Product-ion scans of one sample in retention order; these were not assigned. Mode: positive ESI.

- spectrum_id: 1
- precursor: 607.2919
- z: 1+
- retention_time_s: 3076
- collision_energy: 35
m/z | intensity
:--- | :---
547.2757 | 1.000
548.2803 | 0.186
575.2651 | 0.053
579.3333 | 0.026

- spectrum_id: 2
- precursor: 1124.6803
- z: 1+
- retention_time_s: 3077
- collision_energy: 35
m/z | intensity
:--- | :---
1066.5366 | 1.000
1065.5510 | 0.477
1106.5786 | 0.252
1105.6376 | 0.131
995.5612 | 0.081
1067.5354 | 0.067
1038.5747 | 0.065
994.4825 | 0.052
864.4811 | 0.033
1096.5848 | 0.033
863.5503 | 0.027
1037.6119 | 0.024

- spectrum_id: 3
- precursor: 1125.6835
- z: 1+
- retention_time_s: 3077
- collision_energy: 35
m/z | intensity
:--- | :---
1067.5671 | 1.000
1066.5667 | 0.826
1107.5659 | 0.294
1106.5387 | 0.197
996.5317 | 0.079
995.5566 | 0.065
1039.5701 | 0.064
1038.6196 | 0.052
1097.6307 | 0.035
1096.6420 | 0.034
1068.5159 | 0.033
864.5198 | 0.033
865.3961 | 0.027
950.6056 | 0.024

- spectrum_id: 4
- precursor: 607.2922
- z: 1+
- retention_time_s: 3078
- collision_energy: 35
m/z | intensity
:--- | :---
547.3039 | 1.000
548.3109 | 0.207
575.2713 | 0.059
579.3248 | 0.021

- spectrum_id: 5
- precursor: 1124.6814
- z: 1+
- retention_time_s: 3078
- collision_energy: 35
m/z | intensity
:--- | :---
1066.5374 | 1.000
1065.5685 | 0.472
1106.5464 | 0.289
1105.5847 | 0.107
995.5300 | 0.081
1067.5189 | 0.075
1038.5481 | 0.064
1096.4993 | 0.040
994.6125 | 0.040
864.5332 | 0.033
863.4402 | 0.031
1037.5732 | 0.028
1107.6580 | 0.025
1062.7710 | 0.021

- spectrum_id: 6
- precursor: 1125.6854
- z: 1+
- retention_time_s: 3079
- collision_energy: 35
m/z | intensity
:--- | :---
1067.5859 | 1.000
1066.7053 | 0.997
1107.6040 | 0.324
1106.5811 | 0.211
1065.7672 | 0.109
996.5007 | 0.096
995.5154 | 0.087
1039.5793 | 0.067
1038.4581 | 0.061
1068.5356 | 0.050
1097.6177 | 0.042
864.4415 | 0.041
865.3940 | 0.035
1096.5782 | 0.023
899.5754 | 0.022
950.5944 | 0.020

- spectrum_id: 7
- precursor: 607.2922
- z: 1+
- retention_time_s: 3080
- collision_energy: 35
m/z | intensity
:--- | :---
547.3077 | 1.000
548.2446 | 0.200
575.2060 | 0.060
579.2895 | 0.028

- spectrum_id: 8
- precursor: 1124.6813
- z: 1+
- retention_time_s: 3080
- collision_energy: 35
m/z | intensity
:--- | :---
1066.5259 | 1.000
1065.5879 | 0.346
1106.5696 | 0.248
1105.6879 | 0.089
995.5438 | 0.083
1067.6375 | 0.060
1038.6030 | 0.051
994.4938 | 0.041
1096.5588 | 0.031
864.4711 | 0.029
1062.4739 | 0.023
1037.5453 | 0.022
863.5233 | 0.020

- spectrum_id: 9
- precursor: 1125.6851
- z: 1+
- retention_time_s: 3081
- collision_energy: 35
m/z | intensity
:--- | :---
1066.8398 | 1.000
1067.6221 | 0.863
1107.5947 | 0.313
1106.6133 | 0.193
1066.0471 | 0.178
996.5410 | 0.078
995.5229 | 0.071
1039.6313 | 0.066
1038.5891 | 0.044
1097.6051 | 0.041
1068.5684 | 0.040
864.4706 | 0.039
865.4137 | 0.029
1063.5879 | 0.023
900.6041 | 0.021
950.5703 | 0.021

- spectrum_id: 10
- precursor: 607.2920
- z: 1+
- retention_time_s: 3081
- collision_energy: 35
m/z | intensity
:--- | :---
547.2966 | 1.000
548.2518 | 0.175
575.2103 | 0.048

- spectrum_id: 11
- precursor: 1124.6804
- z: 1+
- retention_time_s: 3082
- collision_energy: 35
m/z | intensity
:--- | :---
1066.5620 | 1.000
1065.5852 | 0.335
1106.5906 | 0.263
995.5487 | 0.084
1105.6022 | 0.067
1067.5347 | 0.067
1038.5780 | 0.063
864.4458 | 0.042
1096.5898 | 0.037
994.5406 | 0.035
949.6499 | 0.027

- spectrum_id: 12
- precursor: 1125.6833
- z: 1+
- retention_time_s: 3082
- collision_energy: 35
m/z | intensity
:--- | :---
1067.5872 | 1.000
1066.5479 | 0.753
1107.5712 | 0.311
1106.5508 | 0.155
996.5569 | 0.086
995.5785 | 0.066
1039.5826 | 0.056
1068.5786 | 0.050
864.4293 | 0.032
865.4117 | 0.031
1038.6307 | 0.031
1097.6144 | 0.029
1096.7330 | 0.025
949.4559 | 0.021
950.6279 | 0.021

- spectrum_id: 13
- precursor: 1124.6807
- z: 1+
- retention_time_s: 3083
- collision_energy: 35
m/z | intensity
:--- | :---
1066.5436 | 1.000
1065.5718 | 0.461
1106.5753 | 0.265
1105.5471 | 0.108
995.5146 | 0.080
1038.5808 | 0.069
1067.7129 | 0.066
994.5549 | 0.046
1096.5750 | 0.035
1037.4846 | 0.032
864.4154 | 0.028
1062.6893 | 0.022

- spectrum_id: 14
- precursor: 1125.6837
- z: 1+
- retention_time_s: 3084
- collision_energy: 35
m/z | intensity
:--- | :---
1067.5502 | 1.000
1066.5742 | 0.851
1107.6088 | 0.278
1106.5377 | 0.212
996.5769 | 0.079
995.6205 | 0.060
1039.5962 | 0.057
1038.5822 | 0.047
1068.5591 | 0.041
864.4661 | 0.037
1097.5204 | 0.036
865.5405 | 0.030
899.4314 | 0.022
1063.6974 | 0.020

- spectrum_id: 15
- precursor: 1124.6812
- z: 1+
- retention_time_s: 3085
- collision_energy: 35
m/z | intensity
:--- | :---
1066.5585 | 1.000
1065.5071 | 0.835
1106.5342 | 0.267
1105.5371 | 0.193
994.5398 | 0.080
995.5502 | 0.072
1038.5796 | 0.059
1067.5367 | 0.056
1037.5873 | 0.047
863.3657 | 0.041
1096.5117 | 0.037
1095.4692 | 0.032
864.4904 | 0.032
1062.6348 | 0.021
949.5978 | 0.021
899.5364 | 0.020

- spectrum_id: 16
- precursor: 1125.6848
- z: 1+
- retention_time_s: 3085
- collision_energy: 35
m/z | intensity
:--- | :---
1067.5125 | 1.000
1066.5679 | 0.677
1107.5762 | 0.287
1106.5210 | 0.139
996.5308 | 0.084
1039.5928 | 0.070
995.5364 | 0.056
1068.5708 | 0.055
1065.6833 | 0.048
1097.5540 | 0.042
865.5198 | 0.033
1038.5581 | 0.031
864.4255 | 0.028
950.6433 | 0.026
1096.5854 | 0.024

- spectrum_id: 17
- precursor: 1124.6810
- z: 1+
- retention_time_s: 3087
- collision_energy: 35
m/z | intensity
:--- | :---
1066.5432 | 1.000
1065.5647 | 0.522
1106.6085 | 0.254
1105.6328 | 0.116
995.5094 | 0.085
1067.5510 | 0.065
1038.5944 | 0.057
994.4927 | 0.040
1096.6835 | 0.035
1037.6318 | 0.035
863.3502 | 0.030
864.4967 | 0.026
949.5291 | 0.022

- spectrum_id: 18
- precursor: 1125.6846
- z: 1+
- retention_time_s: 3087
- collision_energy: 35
m/z | intensity
:--- | :---
1067.5532 | 1.000
1066.5173 | 0.512
1107.5868 | 0.272
1106.5364 | 0.108
996.5823 | 0.078
1068.5499 | 0.054
995.5369 | 0.051
1039.6019 | 0.047
1038.7634 | 0.037
865.4720 | 0.028
950.5811 | 0.026
1097.7020 | 0.025

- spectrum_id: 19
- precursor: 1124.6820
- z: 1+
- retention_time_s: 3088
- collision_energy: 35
m/z | intensity
:--- | :---
1066.5516 | 1.000
1065.5222 | 0.600
1106.5427 | 0.247
1105.5050 | 0.144
995.4944 | 0.083
1067.6545 | 0.069
1038.5637 | 0.061
994.4789 | 0.049
1096.5895 | 0.040
863.4413 | 0.032
1037.4954 | 0.030
864.5214 | 0.030
949.5996 | 0.024
1107.4658 | 0.024
1062.5137 | 0.021

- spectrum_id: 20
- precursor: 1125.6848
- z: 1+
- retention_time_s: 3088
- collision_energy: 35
m/z | intensity
:--- | :---
1067.5482 | 1.000
1066.7179 | 0.519
1107.5325 | 0.310
1065.9655 | 0.107
1106.4839 | 0.103
996.5795 | 0.076
1039.5857 | 0.058
995.7600 | 0.056
1068.5110 | 0.052
1097.5314 | 0.045
1038.6586 | 0.030
865.5411 | 0.029
950.5341 | 0.025
864.4431 | 0.025
1063.7206 | 0.025

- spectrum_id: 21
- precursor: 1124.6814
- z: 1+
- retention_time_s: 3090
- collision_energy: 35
m/z | intensity
:--- | :---
1066.5598 | 1.000
1065.5411 | 0.655
1106.5762 | 0.257
1105.5220 | 0.153
995.5526 | 0.079
1038.5833 | 0.065
994.5920 | 0.062
1067.6124 | 0.058
1037.5459 | 0.042
864.5024 | 0.036
863.4762 | 0.034
1096.5593 | 0.032
949.5209 | 0.025
1062.5930 | 0.020

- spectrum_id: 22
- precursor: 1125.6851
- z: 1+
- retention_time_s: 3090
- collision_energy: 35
m/z | intensity
:--- | :---
1066.5636 | 1.000
1067.5347 | 0.894
1107.5942 | 0.258
1106.6008 | 0.219
995.7673 | 0.067
996.6274 | 0.065
1038.6060 | 0.051
1039.5729 | 0.050
864.4711 | 0.040
995.0752 | 0.040
1096.6112 | 0.039
1097.6182 | 0.031
1068.5927 | 0.030
865.4675 | 0.028
899.5452 | 0.026
949.4595 | 0.024
1063.7334 | 0.023

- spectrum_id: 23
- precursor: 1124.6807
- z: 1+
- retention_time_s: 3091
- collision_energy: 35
m/z | intensity
:--- | :---
1066.5736 | 1.000
1065.5349 | 0.361
1106.5740 | 0.231
1105.6692 | 0.101
995.5503 | 0.079
1067.6426 | 0.064
1038.5486 | 0.063
1096.6282 | 0.039
994.5699 | 0.035
864.4983 | 0.031
949.4999 | 0.024
863.5641 | 0.024
1037.5010 | 0.021

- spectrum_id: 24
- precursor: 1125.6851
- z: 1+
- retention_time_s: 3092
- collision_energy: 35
m/z | intensity
:--- | :---
1067.5359 | 1.000
1066.5145 | 0.674
1107.5991 | 0.294
1106.5657 | 0.138
996.5862 | 0.078
1039.5630 | 0.062
995.4452 | 0.059
1068.6296 | 0.049
1038.6003 | 0.042
1097.5874 | 0.039
864.5070 | 0.032
865.4069 | 0.029

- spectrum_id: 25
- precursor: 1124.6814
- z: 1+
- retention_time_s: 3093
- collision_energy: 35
m/z | intensity
:--- | :---
1066.5562 | 1.000
1065.5721 | 0.259
1106.6152 | 0.239
1067.6160 | 0.100
995.5928 | 0.079
1105.8191 | 0.073
1038.5436 | 0.057
994.7380 | 0.041
1096.6152 | 0.034
864.5199 | 0.028
949.6113 | 0.027
1107.5292 | 0.026
1062.7317 | 0.022

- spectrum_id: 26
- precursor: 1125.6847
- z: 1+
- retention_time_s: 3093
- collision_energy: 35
m/z | intensity
:--- | :---
1067.5394 | 1.000
1066.5767 | 0.463
1107.5732 | 0.269
1106.6962 | 0.122
996.4996 | 0.091
1065.8177 | 0.071
1039.6528 | 0.065
995.5310 | 0.052
1068.5867 | 0.050
1097.5701 | 0.043
865.4562 | 0.040
1038.5779 | 0.035
864.4921 | 0.034
1063.7115 | 0.025

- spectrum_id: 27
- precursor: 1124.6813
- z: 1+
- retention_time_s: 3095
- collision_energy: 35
m/z | intensity
:--- | :---
1066.5615 | 1.000
1065.6687 | 0.429
1106.5508 | 0.271
1038.6392 | 0.080
1105.5762 | 0.079
995.5396 | 0.077
1067.5282 | 0.074
864.4418 | 0.042
994.4485 | 0.039
1096.6064 | 0.039
863.3986 | 0.030
899.4183 | 0.027
1062.6826 | 0.026
1037.5322 | 0.025
949.6216 | 0.023
1107.5312 | 0.022

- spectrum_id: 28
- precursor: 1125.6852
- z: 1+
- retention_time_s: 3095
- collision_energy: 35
m/z | intensity
:--- | :---
1067.5347 | 1.000
1066.5647 | 0.575
1107.5745 | 0.265
1106.5897 | 0.135
996.5278 | 0.073
995.5214 | 0.057
1065.5543 | 0.050
1039.5706 | 0.049
1068.6089 | 0.048
1038.5515 | 0.035
1097.5659 | 0.033
865.4427 | 0.027
1063.5955 | 0.026
864.5333 | 0.022

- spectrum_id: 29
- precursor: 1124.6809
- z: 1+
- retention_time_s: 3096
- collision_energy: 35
m/z | intensity
:--- | :---
1066.5518 | 1.000
1065.6438 | 0.256
1106.5833 | 0.248
995.5433 | 0.086
1067.6183 | 0.073
1038.6549 | 0.068
1105.7804 | 0.044
1096.5405 | 0.040
864.5502 | 0.037
1062.6769 | 0.026
899.5121 | 0.026
949.5913 | 0.023

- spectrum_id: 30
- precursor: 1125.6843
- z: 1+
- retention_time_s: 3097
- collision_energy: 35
m/z | intensity
:--- | :---
1067.5569 | 1.000
1066.5564 | 0.941
1107.5593 | 0.282
1106.5553 | 0.199
996.5902 | 0.072
995.6123 | 0.069
1039.5670 | 0.067
1038.5120 | 0.051
1068.6151 | 0.050
1097.5712 | 0.034
864.4631 | 0.032
865.3950 | 0.027
1096.5594 | 0.023
1063.8013 | 0.022
950.5127 | 0.021

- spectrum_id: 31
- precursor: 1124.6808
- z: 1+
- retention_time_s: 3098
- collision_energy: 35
m/z | intensity
:--- | :---
1066.5312 | 1.000
1065.5314 | 0.942
1106.6143 | 0.238
1105.5630 | 0.223
994.5049 | 0.083
995.5432 | 0.081
1038.6509 | 0.060
1037.5764 | 0.053
1067.5089 | 0.048
1096.6741 | 0.034
863.5115 | 0.034
1095.4651 | 0.031
864.5074 | 0.030
949.5444 | 0.026
898.5325 | 0.022
1062.7006 | 0.020
948.5106 | 0.020

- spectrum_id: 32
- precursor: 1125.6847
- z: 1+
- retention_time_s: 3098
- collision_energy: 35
m/z | intensity
:--- | :---
1067.5834 | 1.000
1066.7458 | 0.708
1107.5541 | 0.336
1065.9922 | 0.149
1106.5507 | 0.128
996.5190 | 0.083
1039.5931 | 0.077
995.5587 | 0.053
1068.6951 | 0.047
1097.6040 | 0.039
865.3905 | 0.036
1038.5012 | 0.035
864.3909 | 0.033
950.4802 | 0.025
1096.6357 | 0.023
1063.6217 | 0.023
899.5703 | 0.021

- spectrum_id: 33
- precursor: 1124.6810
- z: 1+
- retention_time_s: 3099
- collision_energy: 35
m/z | intensity
:--- | :---
1066.5535 | 1.000
1065.6772 | 0.284
1106.6174 | 0.273
1067.4768 | 0.073
995.5198 | 0.071
1038.4851 | 0.065
1105.7278 | 0.051
1096.5001 | 0.042
864.4110 | 0.034
949.5889 | 0.030
994.4506 | 0.022

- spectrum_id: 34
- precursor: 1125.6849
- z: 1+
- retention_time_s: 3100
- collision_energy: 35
m/z | intensity
:--- | :---
1067.6077 | 1.000
1066.7603 | 0.790
1107.5632 | 0.314
1066.0481 | 0.192
1106.5493 | 0.185
996.5077 | 0.085
995.4991 | 0.073
1068.6260 | 0.067
1039.5536 | 0.067
1038.4780 | 0.041
864.4281 | 0.037
1097.6639 | 0.036
1096.5387 | 0.034
865.5321 | 0.030
950.5619 | 0.022
949.6218 | 0.021
1063.6105 | 0.020

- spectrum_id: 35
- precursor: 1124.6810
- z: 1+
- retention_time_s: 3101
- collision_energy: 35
m/z | intensity
:--- | :---
1066.5736 | 1.000
1065.5634 | 0.830
1106.5675 | 0.269
1105.5466 | 0.181
995.5859 | 0.081
994.4803 | 0.076
1067.5355 | 0.064
1038.5757 | 0.055
1037.5623 | 0.046
864.5298 | 0.038
863.4342 | 0.037
1096.5706 | 0.030
1095.5146 | 0.027
949.6265 | 0.024
948.4248 | 0.021
899.6064 | 0.021

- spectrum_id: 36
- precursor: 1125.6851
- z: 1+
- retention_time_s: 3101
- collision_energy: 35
m/z | intensity
:--- | :---
1067.5350 | 1.000
1066.4766 | 0.355
1107.5533 | 0.258
1106.6102 | 0.073
996.5995 | 0.070
1068.6042 | 0.058
1039.5342 | 0.050
1097.6213 | 0.037
995.7556 | 0.033
1038.6322 | 0.031
865.4103 | 0.024
864.4502 | 0.022
950.5382 | 0.021

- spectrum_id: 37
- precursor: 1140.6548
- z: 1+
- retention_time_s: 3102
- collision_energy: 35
m/z | intensity
:--- | :---
1082.4934 | 1.000
1122.5718 | 0.414
1081.6254 | 0.349
1121.7332 | 0.099
1083.5789 | 0.073
1011.5698 | 0.046
1054.5127 | 0.040
1123.5863 | 0.026
1112.5303 | 0.026

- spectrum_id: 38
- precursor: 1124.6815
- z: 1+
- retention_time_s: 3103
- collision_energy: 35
m/z | intensity
:--- | :---
1066.5603 | 1.000
1065.7186 | 0.352
1106.5916 | 0.279
995.5498 | 0.082
1067.5559 | 0.075
1038.5891 | 0.069
1105.7094 | 0.062
994.6350 | 0.037
1096.5554 | 0.031
864.4323 | 0.027
1107.6196 | 0.026
949.6495 | 0.024
863.5344 | 0.021

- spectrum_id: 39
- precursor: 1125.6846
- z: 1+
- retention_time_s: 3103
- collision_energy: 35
m/z | intensity
:--- | :---
1067.5514 | 1.000
1066.6173 | 0.882
1107.5481 | 0.285
1106.5115 | 0.221
1065.9194 | 0.120
996.6311 | 0.084
995.6061 | 0.070
1039.6125 | 0.067
1038.6594 | 0.062
1068.6486 | 0.045
864.5082 | 0.040
1097.6216 | 0.037
1096.5759 | 0.035
865.5170 | 0.034
1062.6090 | 0.026
949.6243 | 0.026

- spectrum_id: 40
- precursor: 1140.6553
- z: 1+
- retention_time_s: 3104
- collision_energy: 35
m/z | intensity
:--- | :---
1082.4915 | 1.000
1081.5959 | 0.407
1122.4570 | 0.407
1121.5022 | 0.120
1083.5027 | 0.066
1054.5132 | 0.048
1011.4932 | 0.046
1123.5480 | 0.039
1112.5627 | 0.029
1010.6212 | 0.025

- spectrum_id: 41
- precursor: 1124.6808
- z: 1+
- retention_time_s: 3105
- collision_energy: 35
m/z | intensity
:--- | :---
1066.5469 | 1.000
1065.5212 | 0.682
1106.5315 | 0.271
1105.5385 | 0.138
995.5150 | 0.076
1067.6223 | 0.072
1038.5928 | 0.064
994.5225 | 0.062
864.5516 | 0.034
1037.6147 | 0.034
863.4666 | 0.030
1107.5447 | 0.025
1096.5946 | 0.024
949.5798 | 0.022
898.4828 | 0.021

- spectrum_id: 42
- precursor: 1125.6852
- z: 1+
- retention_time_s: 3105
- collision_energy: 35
m/z | intensity
:--- | :---
1067.5769 | 1.000
1066.7521 | 0.273
1107.6697 | 0.260
1106.9929 | 0.080
1068.5852 | 0.074
996.6072 | 0.065
1039.5135 | 0.061
1097.5891 | 0.039
995.8389 | 0.039
865.4807 | 0.034
864.5201 | 0.031
1065.8354 | 0.026
950.4510 | 0.025
1108.6804 | 0.025

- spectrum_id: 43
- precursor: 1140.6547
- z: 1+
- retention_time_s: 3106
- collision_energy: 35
m/z | intensity
:--- | :---
1082.4727 | 1.000
1081.4851 | 0.435
1122.5330 | 0.362
1121.6587 | 0.207
1083.4723 | 0.081
1011.4707 | 0.060
1054.5100 | 0.040
1112.5883 | 0.028
1123.4849 | 0.025
1010.3807 | 0.022
1053.5298 | 0.022
880.4281 | 0.021

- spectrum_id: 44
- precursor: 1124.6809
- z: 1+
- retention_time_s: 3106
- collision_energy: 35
m/z | intensity
:--- | :---
1066.5300 | 1.000
1065.4879 | 0.397
1106.6184 | 0.224
1105.7446 | 0.105
1067.5536 | 0.084
995.5782 | 0.069
1038.5708 | 0.057
994.5571 | 0.038
864.4148 | 0.038
1096.5530 | 0.037
1107.6134 | 0.029
949.5425 | 0.027
899.5499 | 0.023
863.3370 | 0.021
1037.5190 | 0.021

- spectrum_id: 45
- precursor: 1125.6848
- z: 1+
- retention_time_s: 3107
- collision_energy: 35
m/z | intensity
:--- | :---
1067.5348 | 1.000
1066.5718 | 0.527
1107.6240 | 0.293
1106.6283 | 0.130
996.5369 | 0.071
1068.5636 | 0.068
1065.6660 | 0.053
995.5330 | 0.051
1039.6069 | 0.048
1097.6658 | 0.037
1038.7649 | 0.029
864.4698 | 0.027
865.5304 | 0.026
1096.6675 | 0.021

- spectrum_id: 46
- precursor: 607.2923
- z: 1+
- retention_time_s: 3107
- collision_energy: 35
m/z | intensity
:--- | :---
547.2975 | 1.000
548.2659 | 0.208
395.1435 | 0.068
575.1886 | 0.060
579.2775 | 0.028

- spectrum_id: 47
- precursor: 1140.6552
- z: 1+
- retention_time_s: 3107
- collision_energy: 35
m/z | intensity
:--- | :---
1082.4745 | 1.000
1081.4808 | 0.927
1122.5132 | 0.421
1121.5214 | 0.347
1054.5411 | 0.062
1011.5374 | 0.053
1083.5952 | 0.045
1010.4980 | 0.040
1112.6256 | 0.033
1053.5261 | 0.032
1111.4510 | 0.027
1123.5403 | 0.026

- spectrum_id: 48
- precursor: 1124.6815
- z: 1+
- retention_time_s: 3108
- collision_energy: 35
m/z | intensity
:--- | :---
1066.6184 | 1.000
1065.7833 | 0.425
1106.6173 | 0.259
995.5813 | 0.092
1105.6455 | 0.081
1067.5927 | 0.075
1038.6050 | 0.072
864.4396 | 0.039
994.5607 | 0.033
1096.6680 | 0.028
1037.7441 | 0.027
1062.6467 | 0.023
1107.6746 | 0.021

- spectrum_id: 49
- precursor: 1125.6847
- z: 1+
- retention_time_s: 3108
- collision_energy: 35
m/z | intensity
:--- | :---
1066.5247 | 1.000
1067.5382 | 0.873
1107.5432 | 0.254
1106.5624 | 0.220
995.5146 | 0.099
996.5281 | 0.072
1039.5940 | 0.062
864.4553 | 0.048
1038.5309 | 0.047
1068.6277 | 0.033
1096.5928 | 0.033
1097.5641 | 0.027
865.4937 | 0.025

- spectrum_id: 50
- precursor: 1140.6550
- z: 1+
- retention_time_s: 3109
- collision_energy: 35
m/z | intensity
:--- | :---
1082.4984 | 1.000
1081.5638 | 0.471
1122.5409 | 0.389
1121.5610 | 0.160
1054.5223 | 0.048
1011.5239 | 0.047
1083.4720 | 0.045
1010.6309 | 0.030
1112.6038 | 0.028
1123.6411 | 0.022

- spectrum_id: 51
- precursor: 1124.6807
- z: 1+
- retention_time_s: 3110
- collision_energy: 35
m/z | intensity
:--- | :---
1066.5676 | 1.000
1106.5771 | 0.292
1065.7612 | 0.214
1067.4839 | 0.104
995.5432 | 0.083
1038.6035 | 0.063
864.4268 | 0.040
1096.6306 | 0.038
1062.6296 | 0.030
1105.8864 | 0.030
994.6060 | 0.025
899.5125 | 0.020

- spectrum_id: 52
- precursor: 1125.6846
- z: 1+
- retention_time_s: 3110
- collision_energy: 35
m/z | intensity
:--- | :---
1067.5690 | 1.000
1066.5875 | 0.386
1107.5896 | 0.284
1106.6335 | 0.084
996.5127 | 0.076
1039.6300 | 0.060
1068.5767 | 0.047
995.5306 | 0.041
1097.5731 | 0.035
1065.6792 | 0.035
865.5479 | 0.028
864.4342 | 0.025

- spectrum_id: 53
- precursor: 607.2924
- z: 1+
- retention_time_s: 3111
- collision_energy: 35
m/z | intensity
:--- | :---
547.2585 | 1.000
548.3351 | 0.173
395.2059 | 0.070
575.2444 | 0.058
579.2876 | 0.025

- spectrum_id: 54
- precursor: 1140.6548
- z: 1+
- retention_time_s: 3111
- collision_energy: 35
m/z | intensity
:--- | :---
1082.5104 | 1.000
1081.5195 | 0.943
1122.5287 | 0.427
1121.5593 | 0.333
1011.5013 | 0.052
1054.5530 | 0.050
1010.4194 | 0.046
1083.5392 | 0.042
1053.4900 | 0.035
1111.5507 | 0.027
1112.5754 | 0.023
1123.5522 | 0.021
879.4196 | 0.021

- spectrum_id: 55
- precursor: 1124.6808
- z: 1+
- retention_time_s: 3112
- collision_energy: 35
m/z | intensity
:--- | :---
1066.5552 | 1.000
1065.5513 | 0.629
1106.5588 | 0.263
1105.5752 | 0.143
994.6799 | 0.076
995.5963 | 0.067
1067.6752 | 0.066
1038.6002 | 0.064
1037.6807 | 0.054
864.4401 | 0.041
863.5016 | 0.032
1096.5938 | 0.029
1062.6887 | 0.024
1095.5498 | 0.022
1107.5493 | 0.021

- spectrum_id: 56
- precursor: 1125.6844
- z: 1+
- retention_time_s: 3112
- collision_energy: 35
m/z | intensity
:--- | :---
1067.5681 | 1.000
1066.7032 | 0.339
1107.5883 | 0.289
996.4689 | 0.087
1068.5791 | 0.066
1039.5460 | 0.066
1106.7571 | 0.061
1065.8141 | 0.040
995.4784 | 0.038
1097.5281 | 0.034
865.4860 | 0.027
864.5530 | 0.024
950.6534 | 0.021

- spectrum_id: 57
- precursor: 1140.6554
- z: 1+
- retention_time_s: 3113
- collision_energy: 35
m/z | intensity
:--- | :---
1082.4740 | 1.000
1081.4900 | 0.649
1122.5411 | 0.417
1121.5386 | 0.219
1083.5524 | 0.070
1011.5392 | 0.043
1054.4641 | 0.041
1010.4353 | 0.038
1053.5171 | 0.031
1112.6091 | 0.030
1123.5488 | 0.027

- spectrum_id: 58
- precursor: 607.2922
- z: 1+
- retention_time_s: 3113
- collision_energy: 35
m/z | intensity
:--- | :---
547.2379 | 1.000
548.2739 | 0.173
395.1918 | 0.099
575.2506 | 0.061
579.2310 | 0.025

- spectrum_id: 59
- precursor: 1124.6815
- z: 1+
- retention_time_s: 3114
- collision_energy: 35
m/z | intensity
:--- | :---
1066.5894 | 1.000
1065.6648 | 0.375
1106.5757 | 0.263
995.5453 | 0.093
1105.6707 | 0.084
1067.6080 | 0.077
1038.5142 | 0.062
864.3959 | 0.035
1096.5505 | 0.032
949.4368 | 0.029
994.5861 | 0.028
1062.6494 | 0.026
863.3879 | 0.025

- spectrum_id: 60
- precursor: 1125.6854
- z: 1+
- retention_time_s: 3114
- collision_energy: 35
m/z | intensity
:--- | :---
1066.7175 | 1.000
1067.5968 | 0.996
1107.5585 | 0.347
1065.9485 | 0.211
1106.5745 | 0.203
996.5148 | 0.089
995.5808 | 0.078
1039.6318 | 0.062
1068.6245 | 0.060
1038.5900 | 0.052
1097.5446 | 0.042
864.4714 | 0.039
865.4915 | 0.036
1096.5859 | 0.031
994.9364 | 0.023
1063.6412 | 0.021
950.5690 | 0.021

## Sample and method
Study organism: Spinacia oleracea
MS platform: LTQ-FT (Thermo Fisher Scientific)
This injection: treatment: UV cut film; cultivar: Nihon; tissue: leaf; organism: Spinacia oleracea
